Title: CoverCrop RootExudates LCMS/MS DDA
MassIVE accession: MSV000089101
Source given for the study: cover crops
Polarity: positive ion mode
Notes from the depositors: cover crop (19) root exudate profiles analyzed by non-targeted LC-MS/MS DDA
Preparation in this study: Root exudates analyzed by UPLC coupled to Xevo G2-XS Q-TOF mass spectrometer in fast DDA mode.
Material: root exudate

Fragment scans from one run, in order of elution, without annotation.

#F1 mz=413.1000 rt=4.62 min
- 100.077	20%
- 100.114	7%
- 112.114	20%
- 114.091	100%
- 166.122	14%
- 184.136	5%
- 209.164	5%
- 210.147	10%
- 211.155	5%
- 219.049	7%
- 265.228	5%
- 279.071	5%
- 279.209	7%
- 293.090	6%
- 301.249	12%
- 309.084	6%
- 323.091	13%
- 353.107	21%
- 378.315	9%
- 383.115	36%
- 396.320	10%
- 397.308	12%

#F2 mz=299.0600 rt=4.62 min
- 96.079	8%
- 100.109	10%
- 107.052	8%
- 109.074	8%
- 112.115	9%
- 113.074	13%
- 113.115	9%
- 114.092	100%
- 119.085	9%
- 121.033	12%
- 127.102	7%
- 148.124	15%
- 155.082	15%
- 155.142	9%
- 173.097	13%
- 199.117	6%
- 213.198	24%
- 217.099	10%
- 217.137	8%
- 218.119	42%
- 228.123	9%
- 233.092	6%

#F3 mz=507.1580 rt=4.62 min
- 135.081	20%
- 195.049	7%
- 221.064	5%
- 241.086	32%
- 242.088	4%
- 256.109	100%
- 257.064	40%
- 257.115	16%
- 258.068	10%
- 284.095	5%
- 289.090	67%
- 290.095	10%
- 361.111	30%
- 378.131	6%
- 378.142	10%

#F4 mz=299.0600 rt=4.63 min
- 83.089	8%
- 96.080	9%
- 100.111	8%
- 112.077	9%
- 112.110	21%
- 114.092	100%
- 121.028	20%
- 145.068	6%
- 147.092	9%
- 148.122	7%
- 148.131	14%
- 155.080	8%
- 155.127	6%
- 173.097	10%
- 181.092	8%
- 182.160	9%
- 200.072	7%
- 213.199	8%
- 213.210	7%
- 217.098	10%
- 218.110	8%
- 218.122	19%

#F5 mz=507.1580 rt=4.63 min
- 112.114	7%
- 135.082	13%
- 146.060	5%
- 195.050	5%
- 221.063	7%
- 241.078	6%
- 241.089	28%
- 256.110	100%
- 257.062	32%
- 257.112	10%
- 257.122	9%
- 258.069	5%
- 269.099	5%
- 289.090	69%
- 290.094	17%
- 332.135	6%
- 350.111	4%
- 361.107	23%
- 361.122	13%
- 378.138	18%
- 463.334	5%
- 489.269	5%

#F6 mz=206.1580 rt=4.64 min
- 107.085	13%
- 124.112	100%
- 125.116	8%
- 149.023	6%

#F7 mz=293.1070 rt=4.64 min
- 91.056	44%
- 105.072	36%
- 107.084	32%
- 112.114	37%
- 113.100	57%
- 119.085	28%
- 127.053	30%
- 137.091	46%
- 163.047	36%
- 178.122	30%
- 183.017	33%
- 193.133	71%
- 194.150	68%
- 205.126	32%
- 210.133	28%
- 211.141	100%
- 212.090	32%
- 247.132	52%
- 248.206	45%
- 275.135	34%
- 276.200	52%
- 279.128	40%

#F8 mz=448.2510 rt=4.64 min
- 109.067	20%
- 112.114	100%
- 114.092	46%
- 210.151	33%
- 213.195	21%
- 228.163	21%
- 246.106	22%
- 277.242	41%
- 281.106	20%
- 323.194	21%
- 348.164	23%
- 349.102	28%
- 356.884	20%
- 366.190	34%
- 430.193	26%
- 430.247	24%
- 430.294	25%
- 431.242	43%

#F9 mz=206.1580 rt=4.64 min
- 107.087	11%
- 121.027	5%
- 124.112	100%
- 125.115	10%
- 149.025	13%

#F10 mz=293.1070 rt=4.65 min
- 81.070	41%
- 95.084	44%
- 107.073	34%
- 112.114	57%
- 121.101	45%
- 124.114	40%
- 133.101	39%
- 136.087	39%
- 137.104	48%
- 139.128	49%
- 193.136	47%
- 193.144	50%
- 211.143	100%
- 211.156	89%
- 213.095	34%
- 247.131	39%
- 248.134	34%
- 248.201	40%
- 275.122	37%
- 275.216	34%
- 276.160	35%
- 276.195	60%

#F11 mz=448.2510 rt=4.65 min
- 100.118	21%
- 110.100	18%
- 112.112	100%
- 114.092	67%
- 126.093	25%
- 126.125	17%
- 136.114	22%
- 141.057	23%
- 149.096	22%
- 220.137	22%
- 227.130	19%
- 258.140	18%
- 264.203	18%
- 320.179	40%
- 331.244	21%
- 333.065	21%
- 348.152	33%
- 348.185	19%
- 367.190	32%
- 430.234	19%
- 430.251	25%
- 430.306	31%

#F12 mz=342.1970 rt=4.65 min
- 74.022	15%
- 74.029	11%
- 81.072	7%
- 100.115	9%
- 112.112	84%
- 114.092	19%
- 123.116	6%
- 133.102	8%
- 156.102	100%
- 157.107	9%
- 167.090	7%
- 169.103	9%
- 169.126	7%
- 196.127	9%
- 196.137	26%
- 197.099	12%
- 214.144	11%
- 225.087	14%
- 225.096	20%
- 260.110	6%
- 260.133	9%
- 324.197	11%

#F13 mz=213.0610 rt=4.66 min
- 91.055	16%
- 127.056	17%
- 128.062	21%
- 141.069	12%
- 142.074	20%
- 142.082	29%
- 144.060	15%
- 145.069	11%
- 152.062	57%
- 152.071	14%
- 157.065	48%
- 165.073	35%
- 166.078	16%
- 167.083	12%
- 167.090	13%
- 169.067	36%
- 170.074	100%
- 171.078	20%
- 185.097	27%
- 195.081	48%
- 197.057	13%
- 198.069	68%

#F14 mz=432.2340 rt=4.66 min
- 108.047	7%
- 112.113	25%
- 126.056	23%
- 132.092	8%
- 208.133	37%
- 209.135	6%
- 244.156	6%
- 315.149	8%
- 332.166	7%
- 372.205	11%
- 386.143	6%
- 396.245	33%
- 397.180	7%
- 397.238	6%
- 397.251	14%
- 414.168	7%
- 414.212	7%
- 414.249	100%
- 415.227	9%
- 415.253	14%
- 415.266	7%
- 432.229	47%

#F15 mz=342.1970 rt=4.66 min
- 74.025	21%
- 83.084	13%
- 100.112	25%
- 112.111	70%
- 112.120	25%
- 113.118	9%
- 114.091	41%
- 139.082	12%
- 147.080	8%
- 156.102	100%
- 156.109	30%
- 169.122	10%
- 196.133	37%
- 197.095	13%
- 214.145	19%
- 225.093	19%
- 242.122	10%
- 260.126	23%
- 260.143	16%
- 284.174	14%
- 324.253	13%
- 342.199	28%

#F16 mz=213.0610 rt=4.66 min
- 115.055	15%
- 115.063	11%
- 127.057	15%
- 128.062	43%
- 129.069	16%
- 141.069	17%
- 142.077	28%
- 144.058	26%
- 152.062	51%
- 153.066	14%
- 157.066	48%
- 165.070	49%
- 165.079	12%
- 166.075	15%
- 167.086	20%
- 169.065	31%
- 170.073	100%
- 171.087	14%
- 185.096	28%
- 195.080	38%
- 197.060	18%
- 198.068	50%

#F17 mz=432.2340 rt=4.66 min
- 112.114	22%
- 123.079	8%
- 126.052	7%
- 144.066	12%
- 146.064	7%
- 177.109	6%
- 181.143	6%
- 208.134	51%
- 226.147	12%
- 237.072	9%
- 244.157	13%
- 287.185	15%
- 302.259	7%
- 341.694	13%
- 372.201	9%
- 396.234	21%
- 396.253	18%
- 397.237	10%
- 414.251	100%
- 415.181	6%
- 415.252	22%
- 415.295	11%

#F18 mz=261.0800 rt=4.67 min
- 81.047	21%
- 94.062	18%
- 94.069	20%
- 109.111	26%
- 121.072	44%
- 121.080	30%
- 122.096	20%
- 132.079	21%
- 136.081	19%
- 144.085	19%
- 147.107	20%
- 149.119	25%
- 151.123	19%
- 162.093	20%
- 163.124	17%
- 179.119	100%
- 180.139	20%
- 180.151	19%
- 202.165	20%
- 244.130	17%
- 244.170	17%
- 244.182	25%

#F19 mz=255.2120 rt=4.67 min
- 83.087	19%
- 93.071	9%
- 95.084	5%
- 97.103	9%
- 100.112	64%
- 111.118	4%
- 121.101	8%
- 138.132	12%
- 139.117	4%
- 155.155	20%
- 156.140	100%
- 157.140	4%
- 173.167	7%
- 238.219	6%

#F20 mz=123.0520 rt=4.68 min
- 65.045	9%
- 67.057	15%
- 77.035	31%
- 77.042	61%
- 78.047	18%
- 79.051	38%
- 79.055	79%
- 79.061	93%
- 89.034	9%
- 91.054	26%
- 94.062	8%
- 94.069	12%
- 95.056	13%
- 95.090	25%
- 96.079	16%
- 103.054	8%
- 105.068	14%
- 107.049	100%
- 108.056	42%
- 108.061	16%
- 109.063	16%
- 109.089	11%

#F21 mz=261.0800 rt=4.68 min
- 79.057	23%
- 83.087	28%
- 109.105	46%
- 121.070	34%
- 121.081	23%
- 125.100	28%
- 132.081	20%
- 133.097	34%
- 133.105	50%
- 144.084	21%
- 146.106	33%
- 147.051	20%
- 151.119	100%
- 161.107	73%
- 169.007	18%
- 179.116	74%
- 202.157	29%
- 204.188	20%
- 216.149	27%
- 244.169	17%
- 244.179	19%
- 247.160	36%

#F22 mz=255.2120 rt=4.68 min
- 83.088	16%
- 93.070	14%
- 100.113	72%
- 121.076	5%
- 121.100	11%
- 138.129	9%
- 139.110	7%
- 155.154	4%
- 156.140	100%
- 157.143	5%
- 238.220	7%

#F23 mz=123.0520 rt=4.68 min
- 50.016	10%
- 65.036	10%
- 67.053	17%
- 77.039	100%
- 78.042	8%
- 78.048	11%
- 79.049	22%
- 79.055	83%
- 79.063	19%
- 80.055	40%
- 81.067	27%
- 81.073	14%
- 91.054	31%
- 92.056	9%
- 93.075	33%
- 94.070	11%
- 95.061	14%
- 95.085	10%
- 103.055	25%
- 105.066	17%
- 105.073	31%
- 107.048	75%

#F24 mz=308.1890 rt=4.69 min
- 91.054	10%
- 93.069	6%
- 107.087	9%
- 109.100	8%
- 112.112	100%
- 113.114	11%
- 123.081	20%
- 133.100	8%
- 135.118	6%
- 139.075	8%
- 145.103	9%
- 147.116	10%
- 151.110	6%
- 163.116	10%
- 175.154	6%
- 190.124	6%
- 208.138	8%
- 250.225	9%
- 251.128	12%
- 290.178	6%
- 290.214	6%
- 291.204	5%

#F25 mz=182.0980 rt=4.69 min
- 82.052	9%
- 109.064	100%
- 122.072	22%
- 136.087	30%
- 137.089	5%

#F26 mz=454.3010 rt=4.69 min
- 112.113	13%
- 114.093	6%
- 196.137	8%
- 210.149	4%
- 214.142	6%
- 214.150	4%
- 215.151	6%
- 241.192	100%
- 242.196	11%
- 437.217	5%

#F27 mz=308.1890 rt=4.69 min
- 93.071	14%
- 105.071	10%
- 107.084	11%
- 109.067	12%
- 109.104	10%
- 112.113	100%
- 113.113	9%
- 113.120	8%
- 119.086	13%
- 121.100	10%
- 123.085	22%
- 131.088	10%
- 135.122	8%
- 145.104	16%
- 147.113	12%
- 163.117	12%
- 166.094	9%
- 250.214	8%
- 251.130	25%
- 290.181	15%
- 291.168	8%
- 308.191	15%

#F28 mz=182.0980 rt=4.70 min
- 82.052	9%
- 97.973	7%
- 109.063	100%
- 109.071	26%
- 122.071	27%
- 123.083	4%
- 136.087	30%
- 137.092	7%
- 153.069	6%
- 165.070	6%
- 167.078	6%

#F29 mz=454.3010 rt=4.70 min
- 112.108	11%
- 112.117	8%
- 114.090	4%
- 196.131	5%
- 210.151	7%
- 214.141	11%
- 227.183	4%
- 241.191	100%
- 242.193	14%
- 436.286	4%

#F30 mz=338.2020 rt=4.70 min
- 101.059	7%
- 109.067	8%
- 110.095	14%
- 111.102	5%
- 112.113	90%
- 123.083	7%
- 152.144	16%
- 169.085	6%
- 192.175	100%
- 193.184	6%
- 210.151	5%
- 251.162	11%
- 256.102	4%
- 258.114	7%
- 320.221	8%
- 320.237	6%

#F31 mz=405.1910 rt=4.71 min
- 100.114	8%
- 112.110	20%
- 114.069	9%
- 114.087	9%
- 114.094	18%
- 148.123	12%
- 155.129	9%
- 210.148	12%
- 220.183	7%
- 257.171	7%
- 268.214	14%
- 306.187	12%
- 309.229	11%
- 324.197	10%
- 326.281	12%
- 329.191	9%
- 343.308	7%
- 347.206	100%
- 348.210	16%
- 363.196	9%
- 364.230	7%
- 388.252	14%

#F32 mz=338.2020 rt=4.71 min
- 110.094	7%
- 110.100	7%
- 112.113	100%
- 123.082	5%
- 169.087	4%
- 192.176	44%
- 210.147	5%
- 251.154	5%
- 251.167	6%
- 257.098	4%
- 258.117	8%
- 338.203	6%

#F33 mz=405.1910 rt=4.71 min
- 100.114	12%
- 112.109	10%
- 112.117	14%
- 114.088	11%
- 114.095	21%
- 128.078	11%
- 139.078	10%
- 148.118	10%
- 196.176	10%
- 210.152	10%
- 220.188	16%
- 227.109	9%
- 230.125	10%
- 264.163	9%
- 268.213	25%
- 303.263	9%
- 324.204	14%
- 326.286	24%
- 347.204	100%
- 348.216	26%
- 361.177	11%
- 388.233	10%

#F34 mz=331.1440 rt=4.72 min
- 259.153	100%
- 260.153	7%
- 271.152	20%
- 273.169	6%

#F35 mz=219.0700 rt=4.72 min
- 107.055	22%
- 107.091	18%
- 115.051	18%
- 119.081	17%
- 120.047	81%
- 120.087	19%
- 121.031	68%
- 127.055	42%
- 133.064	21%
- 134.096	17%
- 135.080	35%
- 137.106	24%
- 138.056	81%
- 145.065	54%
- 157.064	16%
- 159.086	38%
- 161.061	37%
- 163.080	27%
- 163.090	15%
- 173.096	16%
- 191.073	100%
- 192.110	16%

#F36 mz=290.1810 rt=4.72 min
- 83.087	11%
- 106.065	5%
- 107.048	4%
- 112.112	100%
- 131.084	22%
- 134.097	5%
- 135.097	5%
- 148.080	6%
- 149.109	8%
- 152.073	7%
- 174.075	7%
- 175.089	4%
- 191.122	5%
- 208.134	26%
- 209.133	25%
- 249.107	5%
- 290.179	5%

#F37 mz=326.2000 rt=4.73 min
- 83.088	12%
- 112.113	100%
- 114.091	19%
- 120.085	12%
- 123.078	13%
- 123.117	18%
- 129.071	9%
- 151.082	10%
- 152.145	16%
- 198.149	12%
- 200.071	29%
- 213.202	13%
- 226.055	23%
- 226.148	10%
- 244.060	15%
- 244.099	14%
- 244.137	34%
- 266.159	9%
- 290.217	10%
- 308.219	22%
- 308.231	9%
- 308.266	9%

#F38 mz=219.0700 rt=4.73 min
- 91.061	22%
- 107.094	14%
- 115.055	15%
- 117.072	19%
- 120.047	75%
- 121.031	14%
- 130.078	19%
- 133.068	10%
- 133.100	12%
- 134.103	10%
- 135.082	20%
- 136.118	11%
- 138.057	100%
- 138.094	16%
- 142.084	10%
- 145.065	12%
- 161.060	23%
- 173.062	10%
- 173.093	11%
- 191.063	19%
- 191.073	36%
- 201.051	12%

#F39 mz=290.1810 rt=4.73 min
- 83.085	11%
- 112.113	100%
- 119.089	4%
- 127.057	5%
- 131.086	9%
- 149.110	10%
- 152.072	7%
- 155.093	5%
- 177.101	20%
- 180.142	4%
- 191.123	6%
- 192.140	4%
- 208.137	23%
- 209.132	9%
- 273.198	4%

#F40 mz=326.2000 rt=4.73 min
- 107.085	16%
- 111.082	10%
- 112.114	100%
- 112.123	17%
- 114.090	24%
- 126.129	11%
- 134.100	9%
- 135.083	12%
- 137.100	12%
- 149.096	10%
- 152.077	10%
- 180.142	12%
- 198.150	20%
- 198.161	12%
- 200.074	26%
- 210.153	15%
- 244.061	19%
- 244.104	17%
- 244.136	17%
- 244.154	14%
- 280.254	10%
- 308.228	20%

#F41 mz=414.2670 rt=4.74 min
- 100.112	20%
- 112.113	32%
- 114.055	42%
- 114.063	8%
- 114.093	16%
- 138.130	9%
- 166.127	34%
- 170.155	9%
- 196.134	100%
- 197.143	12%
- 210.143	8%
- 213.160	59%
- 214.145	12%
- 231.170	11%
- 266.211	28%
- 266.222	15%
- 300.266	21%
- 332.157	11%
- 378.278	10%
- 379.261	9%
- 396.264	8%
- 396.287	12%

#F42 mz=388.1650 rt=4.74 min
- 102.093	20%
- 112.113	27%
- 114.090	13%
- 120.047	11%
- 121.033	13%
- 127.066	11%
- 128.057	15%
- 130.107	11%
- 139.082	11%
- 146.060	100%
- 158.091	13%
- 174.056	37%
- 175.123	24%
- 201.099	74%
- 288.163	14%
- 289.160	18%
- 305.170	16%
- 306.165	23%
- 306.180	26%
- 307.164	12%
- 352.222	18%
- 370.197	12%

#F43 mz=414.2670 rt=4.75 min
- 100.113	28%
- 112.112	84%
- 114.056	32%
- 114.063	22%
- 114.090	23%
- 114.097	23%
- 126.056	36%
- 152.119	13%
- 166.124	24%
- 182.152	13%
- 196.133	100%
- 196.141	49%
- 197.137	14%
- 210.151	19%
- 213.160	76%
- 252.205	15%
- 266.217	23%
- 332.188	25%
- 341.234	17%
- 379.272	18%
- 396.233	16%
- 414.266	38%

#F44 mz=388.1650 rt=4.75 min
- 102.093	32%
- 112.114	27%
- 114.099	19%
- 121.029	22%
- 127.056	80%
- 136.076	23%
- 146.061	100%
- 146.069	46%
- 174.056	62%
- 175.117	31%
- 179.102	19%
- 201.101	47%
- 259.116	26%
- 289.156	23%
- 289.179	20%
- 291.179	24%
- 305.169	27%
- 306.138	40%
- 306.171	62%
- 317.160	27%
- 327.153	18%
- 370.221	19%

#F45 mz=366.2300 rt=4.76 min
- 107.049	16%
- 112.113	100%
- 114.092	9%
- 119.049	22%
- 119.054	8%
- 121.102	13%
- 123.080	9%
- 126.130	9%
- 136.078	26%
- 151.120	7%
- 152.146	8%
- 225.099	15%
- 242.112	15%
- 242.126	28%
- 266.117	7%
- 284.130	19%
- 285.135	7%
- 309.138	15%
- 309.167	10%
- 330.243	7%
- 348.258	11%
- 366.228	19%

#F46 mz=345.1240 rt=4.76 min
- 114.093	18%
- 138.055	23%
- 163.058	29%
- 164.031	58%
- 164.040	34%
- 219.149	76%
- 220.157	18%
- 227.127	20%
- 245.098	47%
- 245.120	19%
- 245.136	36%
- 246.110	33%
- 246.121	31%
- 259.110	70%
- 259.122	100%
- 263.111	47%
- 263.140	74%
- 264.158	47%
- 264.174	19%
- 287.152	32%
- 328.213	29%
- 328.238	27%

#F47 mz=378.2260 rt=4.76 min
- 107.054	14%
- 112.112	100%
- 114.091	19%
- 121.071	12%
- 178.123	10%
- 189.064	11%
- 231.104	25%
- 238.105	13%
- 275.112	15%
- 275.182	15%
- 279.123	14%
- 279.170	10%
- 279.182	17%
- 289.130	12%
- 291.161	12%
- 296.185	29%
- 296.207	13%
- 333.165	22%
- 360.216	11%
- 360.263	16%
- 361.262	13%
- 378.229	57%

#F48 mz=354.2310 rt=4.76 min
- 93.072	6%
- 112.114	100%
- 114.086	6%
- 114.092	7%
- 114.099	8%
- 123.080	22%
- 125.099	7%
- 126.127	8%
- 141.117	6%
- 155.140	6%
- 166.159	8%
- 179.111	6%
- 181.126	6%
- 196.147	7%
- 221.169	6%
- 254.085	12%
- 272.091	8%
- 272.124	7%
- 272.137	18%
- 272.182	13%
- 296.155	25%
- 336.254	26%

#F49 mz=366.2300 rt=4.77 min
- 100.111	9%
- 107.049	17%
- 112.114	100%
- 114.095	11%
- 119.049	46%
- 136.075	33%
- 136.083	23%
- 139.116	10%
- 152.144	13%
- 175.087	10%
- 192.170	11%
- 238.159	9%
- 242.119	18%
- 242.131	9%
- 284.129	22%
- 285.135	13%
- 297.673	10%
- 309.130	30%
- 332.205	10%
- 348.254	25%
- 349.170	15%
- 366.225	35%

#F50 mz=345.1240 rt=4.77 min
- 108.090	21%
- 112.110	30%
- 112.116	41%
- 114.091	17%
- 137.072	32%
- 151.121	17%
- 163.053	20%
- 164.033	59%
- 187.121	23%
- 200.112	18%
- 219.149	71%
- 220.156	22%
- 245.093	24%
- 245.107	49%
- 245.128	65%
- 246.112	53%
- 259.116	100%
- 263.142	55%
- 264.153	18%
- 264.162	26%
- 285.142	19%
- 303.144	39%

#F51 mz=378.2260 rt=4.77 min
- 100.113	14%
- 112.113	100%
- 112.119	34%
- 113.064	17%
- 113.115	22%
- 173.079	25%
- 204.130	18%
- 206.157	15%
- 207.101	17%
- 220.174	17%
- 231.100	18%
- 278.175	14%
- 283.146	15%
- 296.186	77%
- 297.191	19%
- 321.096	15%
- 333.153	16%
- 342.245	17%
- 360.185	22%
- 360.216	15%
- 361.164	29%
- 378.230	61%

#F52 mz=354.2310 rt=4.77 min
- 112.113	100%
- 112.122	21%
- 114.093	16%
- 121.101	17%
- 123.080	46%
- 126.128	23%
- 137.100	9%
- 181.126	12%
- 194.130	9%
- 197.130	11%
- 214.113	9%
- 254.171	8%
- 272.089	16%
- 272.120	15%
- 272.135	29%
- 296.154	13%
- 296.168	9%
- 296.192	10%
- 297.161	9%
- 318.225	8%
- 336.233	10%
- 336.255	26%

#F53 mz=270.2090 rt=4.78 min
- 82.066	4%
- 83.085	5%
- 95.028	6%
- 100.115	12%
- 105.071	4%
- 112.112	100%
- 113.115	5%
- 113.122	6%
- 114.087	9%
- 114.096	20%
- 141.121	6%
- 141.130	6%
- 148.121	10%
- 168.138	4%
- 182.156	9%
- 199.184	4%
- 213.198	10%
- 225.160	7%

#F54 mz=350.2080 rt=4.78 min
- 91.053	14%
- 112.079	13%
- 112.113	100%
- 114.093	58%
- 119.049	16%
- 123.079	25%
- 149.096	13%
- 175.123	13%
- 209.176	13%
- 210.155	13%
- 232.173	14%
- 250.160	13%
- 251.136	30%
- 268.156	17%
- 269.136	14%
- 269.183	13%
- 290.218	24%
- 293.133	24%
- 293.146	15%
- 304.232	15%
- 333.218	14%
- 333.261	13%

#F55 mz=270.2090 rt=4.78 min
- 83.088	7%
- 93.068	7%
- 100.115	11%
- 112.113	100%
- 113.113	8%
- 114.092	37%
- 138.129	5%
- 182.154	6%
- 189.103	4%
- 196.174	6%
- 213.199	5%
- 252.186	5%
- 270.208	4%

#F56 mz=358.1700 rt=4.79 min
- 107.055	8%
- 112.113	13%
- 114.093	16%
- 118.087	20%
- 147.080	38%
- 147.092	11%
- 183.086	8%
- 196.083	8%
- 205.091	9%
- 208.141	11%
- 213.132	9%
- 218.100	19%
- 233.069	22%
- 240.112	10%
- 241.124	100%
- 242.127	12%
- 258.147	8%
- 276.163	29%
- 277.103	10%
- 277.155	16%
- 293.142	14%
- 337.168	28%

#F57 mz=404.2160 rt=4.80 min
- 102.091	84%
- 107.050	15%
- 112.111	24%
- 114.091	23%
- 135.081	79%
- 155.116	10%
- 173.096	100%
- 174.102	11%
- 182.161	12%
- 209.116	49%
- 209.127	13%
- 210.125	11%
- 237.133	9%
- 293.197	10%
- 322.161	9%
- 322.196	9%
- 323.160	10%
- 339.286	12%
- 345.227	9%
- 386.238	23%
- 387.180	11%
- 387.248	11%

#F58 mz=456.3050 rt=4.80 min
- 112.113	100%
- 113.118	6%
- 142.122	6%
- 142.129	6%
- 248.204	4%
- 252.195	4%
- 254.209	4%
- 314.234	9%
- 315.231	4%
- 438.322	31%
- 439.329	7%

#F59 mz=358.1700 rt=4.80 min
- 89.063	29%
- 112.113	38%
- 114.091	30%
- 147.081	28%
- 147.098	17%
- 174.072	17%
- 183.074	14%
- 213.140	17%
- 218.099	24%
- 223.117	14%
- 233.070	17%
- 240.108	24%
- 241.120	100%
- 242.122	21%
- 259.111	19%
- 276.157	43%
- 276.172	18%
- 277.111	17%
- 277.160	30%
- 315.157	16%
- 337.169	27%
- 341.185	24%

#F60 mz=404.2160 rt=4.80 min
- 84.082	14%
- 102.092	100%
- 112.111	20%
- 114.090	18%
- 114.101	7%
- 123.080	8%
- 135.082	57%
- 149.022	7%
- 161.096	8%
- 169.121	11%
- 173.092	46%
- 173.102	45%
- 173.113	7%
- 196.179	7%
- 209.118	82%
- 223.149	7%
- 264.162	9%
- 288.201	8%
- 322.171	9%
- 322.252	11%
- 323.216	13%
- 387.240	7%

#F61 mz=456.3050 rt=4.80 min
- 72.044	5%
- 112.113	100%
- 114.092	6%
- 142.121	6%
- 208.136	5%
- 234.193	4%
- 242.209	6%
- 252.193	7%
- 252.205	8%
- 254.223	5%
- 256.149	4%
- 314.231	5%
- 314.247	4%
- 327.230	5%
- 393.340	4%
- 438.322	32%
- 439.275	4%
- 439.334	14%

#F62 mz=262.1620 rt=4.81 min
- 93.071	19%
- 98.104	16%
- 100.110	17%
- 105.073	17%
- 114.097	32%
- 119.092	17%
- 132.077	14%
- 133.100	21%
- 133.106	15%
- 134.098	14%
- 148.086	20%
- 154.125	14%
- 162.132	17%
- 168.148	15%
- 174.131	31%
- 178.120	14%
- 180.105	72%
- 180.149	15%
- 181.133	100%
- 181.146	52%
- 205.181	14%
- 216.178	16%

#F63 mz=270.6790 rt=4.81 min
- 83.066	6%
- 83.086	7%
- 93.071	10%
- 96.079	6%
- 100.111	29%
- 105.070	7%
- 112.115	22%
- 114.093	100%
- 137.018	6%
- 137.026	12%
- 139.116	7%
- 141.134	5%
- 148.120	6%
- 165.139	10%
- 168.140	5%
- 182.157	17%
- 189.107	6%
- 189.131	5%
- 197.062	6%
- 199.183	7%
- 225.051	7%
- 225.163	13%
